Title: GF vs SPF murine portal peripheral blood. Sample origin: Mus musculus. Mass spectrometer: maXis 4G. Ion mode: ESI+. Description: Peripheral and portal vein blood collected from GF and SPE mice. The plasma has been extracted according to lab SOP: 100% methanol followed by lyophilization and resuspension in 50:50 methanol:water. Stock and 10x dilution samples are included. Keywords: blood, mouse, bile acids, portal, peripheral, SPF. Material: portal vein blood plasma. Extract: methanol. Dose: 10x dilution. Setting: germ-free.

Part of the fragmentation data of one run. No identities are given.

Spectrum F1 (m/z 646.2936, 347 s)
{"mz": [204.9715, 500.2135, 518.2197, 536.2353, 537.2327, 554.2440, 555.2503, 556.2515, 572.2550, 644.0090],
 "intensity": [37, 77, 89, 138, 72, 999, 242, 92, 88, 50]}

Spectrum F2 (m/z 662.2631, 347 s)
{"mz": [199.1487, 516.1870, 517.1798, 534.1999, 552.1988, 554.2486, 557.2535, 570.2219, 571.2249, 573.2228],
 "intensity": [160, 532, 209, 239, 166, 194, 162, 999, 450, 194]}

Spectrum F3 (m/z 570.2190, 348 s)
{"mz": [499.1837, 514.1710, 515.1810, 516.1871, 517.1948, 518.1624, 526.5036, 534.2073, 535.1975, 570.2161],
 "intensity": [184, 193, 123, 781, 240, 104, 233, 233, 134, 999]}

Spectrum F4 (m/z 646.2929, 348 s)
{"mz": [246.0116, 500.2143, 518.2238, 519.2261, 536.2394, 554.2444, 555.2468, 556.2458, 558.2394, 572.2521],
 "intensity": [41, 116, 130, 49, 157, 999, 313, 103, 41, 144]}

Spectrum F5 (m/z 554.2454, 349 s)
{"mz": [251.1285, 327.1560, 498.1702, 500.2120, 501.2140, 502.2603, 518.2247, 532.0135, 536.2323, 554.2487],
 "intensity": [42, 52, 50, 148, 69, 78, 164, 45, 229, 999]}

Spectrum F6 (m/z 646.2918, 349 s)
{"mz": [500.2163, 518.2227, 536.2385, 537.2476, 554.2478, 555.2495, 556.2415, 557.2379, 572.2622, 644.0111],
 "intensity": [144, 116, 95, 76, 999, 326, 66, 53, 59, 123]}

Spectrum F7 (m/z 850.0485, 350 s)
{"mz": [227.9259, 420.9188, 431.9520, 491.0008, 538.2809, 554.2576, 565.9751, 808.0023, 808.9934, 850.0517],
 "intensity": [97, 90, 105, 84, 98, 89, 119, 999, 206, 303]}

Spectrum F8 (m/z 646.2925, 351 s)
{"mz": [99.0426, 327.1141, 500.2183, 518.2178, 536.2333, 554.2473, 555.2424, 559.0934, 572.2625, 573.2585],
 "intensity": [60, 62, 214, 154, 193, 999, 465, 63, 106, 86]}

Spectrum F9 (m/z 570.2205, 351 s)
{"mz": [184.0728, 185.9500, 311.1445, 514.1365, 516.1876, 517.1895, 526.5043, 527.0051, 534.2011, 570.2212],
 "intensity": [146, 146, 136, 121, 483, 224, 367, 302, 229, 999]}

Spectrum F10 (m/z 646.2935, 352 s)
{"mz": [164.1081, 353.9124, 413.0955, 534.2000, 535.1893, 536.2307, 554.2526, 555.2468, 644.0074, 646.3005],
 "intensity": [132, 107, 107, 178, 107, 350, 999, 276, 156, 150]}

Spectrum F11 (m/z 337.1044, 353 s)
{"mz": [83.0916, 123.0443, 195.0209, 207.1366, 224.9490, 245.9621, 276.9976, 277.0683, 279.1219, 337.1021],
 "intensity": [185, 142, 148, 132, 145, 158, 132, 132, 142, 999]}

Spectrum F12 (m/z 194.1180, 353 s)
{"mz": [107.9593, 135.0469, 138.0671, 151.9491, 152.9491, 153.9506, 164.9841, 169.9593, 171.9612, 194.1210],
 "intensity": [563, 283, 288, 336, 259, 278, 307, 433, 193, 999]}

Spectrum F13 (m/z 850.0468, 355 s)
{"mz": [92.0436, 624.6501, 625.1686, 626.0034, 645.6763, 675.9913, 696.0004, 807.9985, 809.0167, 850.0563],
 "intensity": [78, 74, 77, 80, 78, 137, 98, 999, 252, 324]}

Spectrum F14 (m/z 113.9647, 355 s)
{"mz": [81.9963, 82.9946, 90.9484, 91.0022, 92.0014, 96.0472, 100.0081, 101.0170, 104.9439, 113.9638],
 "intensity": [133, 162, 546, 553, 348, 98, 676, 77, 70, 999]}

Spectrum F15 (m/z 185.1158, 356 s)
{"mz": [75.0272, 84.9449, 125.9659, 139.0113, 143.9169, 150.9699, 163.1174, 175.0377, 181.9562, 185.1161],
 "intensity": [313, 175, 235, 183, 264, 207, 500, 191, 227, 999]}

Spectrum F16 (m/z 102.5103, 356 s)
{"mz": [75.0373, 79.0193, 79.0752, 84.9560, 88.0240, 90.9466, 97.0289, 100.0054],
 "intensity": [28, 582, 17, 11, 999, 23, 617, 27]}

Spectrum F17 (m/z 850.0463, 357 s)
{"mz": [256.9559, 416.1317, 431.0108, 657.4936, 675.9673, 741.0217, 746.6225, 808.0008, 808.9971, 850.0443],
 "intensity": [79, 91, 60, 57, 67, 75, 66, 999, 280, 143]}

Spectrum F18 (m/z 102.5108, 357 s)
{"mz": [79.0188, 84.0163, 87.9415, 88.0245, 90.0245, 91.0028, 97.0290, 100.0059],
 "intensity": [632, 33, 30, 999, 92, 63, 456, 33]}

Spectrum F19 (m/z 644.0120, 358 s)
{"mz": [236.8219, 291.7543, 335.0555, 406.9941, 500.0667, 500.2181, 502.5178, 554.2492, 555.2446, 644.0110],
 "intensity": [165, 168, 179, 168, 240, 199, 172, 934, 230, 999]}

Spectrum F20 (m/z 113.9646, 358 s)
{"mz": [81.9974, 82.9974, 83.0608, 90.9498, 91.0015, 92.0022, 97.9919, 100.0091, 103.0123, 113.9656],
 "intensity": [333, 108, 89, 390, 738, 347, 89, 125, 117, 999]}

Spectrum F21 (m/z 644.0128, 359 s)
{"mz": [185.1318, 192.9555, 290.1255, 309.8962, 344.1333, 407.2750, 481.2692, 492.8450, 554.2421, 644.0052],
 "intensity": [206, 180, 210, 193, 210, 176, 185, 206, 999, 479]}

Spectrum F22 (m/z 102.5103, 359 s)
{"mz": [79.0196, 87.9958, 88.0241, 89.0238, 91.0025, 97.0301, 100.0091, 100.0347, 100.0761, 101.0052],
 "intensity": [404, 17, 999, 18, 31, 521, 22, 16, 16, 20]}

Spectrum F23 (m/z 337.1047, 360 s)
{"mz": [124.0487, 151.0066, 214.9781, 223.0382, 232.2830, 260.0053, 272.8578, 300.1392, 308.9589, 337.1055],
 "intensity": [310, 306, 172, 185, 220, 215, 198, 241, 190, 999]}

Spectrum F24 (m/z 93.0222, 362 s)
{"mz": [82.0060, 82.0161, 90.0204, 91.0016],
 "intensity": [93, 109, 177, 999]}

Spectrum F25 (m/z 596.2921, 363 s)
{"mz": [126.0240, 227.1780, 558.2601, 560.2696, 576.2737, 577.2889, 578.2817, 579.2882, 594.2776, 596.2928],
 "intensity": [78, 93, 270, 198, 143, 82, 392, 78, 819, 999]}

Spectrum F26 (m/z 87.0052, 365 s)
{"mz": [75.0109, 84.0160],
 "intensity": [999, 776]}

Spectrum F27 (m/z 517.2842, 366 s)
{"mz": [253.1981, 254.2030, 347.2746, 365.2829, 366.2928, 383.2946, 401.3061, 445.2352, 463.2776, 480.2756],
 "intensity": [955, 595, 771, 816, 455, 999, 613, 481, 727, 437]}

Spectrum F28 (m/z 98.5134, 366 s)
{"mz": [77.9983, 80.9744, 87.0067, 88.0103, 96.0104, 96.1265, 97.0087],
 "intensity": [178, 80, 509, 91, 999, 27, 76]}

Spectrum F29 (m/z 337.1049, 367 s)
{"mz": [95.0864, 131.0087, 131.0675, 199.9905, 224.9858, 263.0104, 277.2107, 289.1361, 313.1743, 337.1056],
 "intensity": [91, 112, 107, 103, 93, 95, 137, 93, 105, 999]}

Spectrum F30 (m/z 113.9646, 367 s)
{"mz": [81.9988, 90.9471, 91.0042, 92.0010, 93.0019, 100.0071, 101.0095, 103.0105, 104.0069, 113.9649],
 "intensity": [123, 248, 186, 154, 110, 165, 127, 138, 135, 999]}
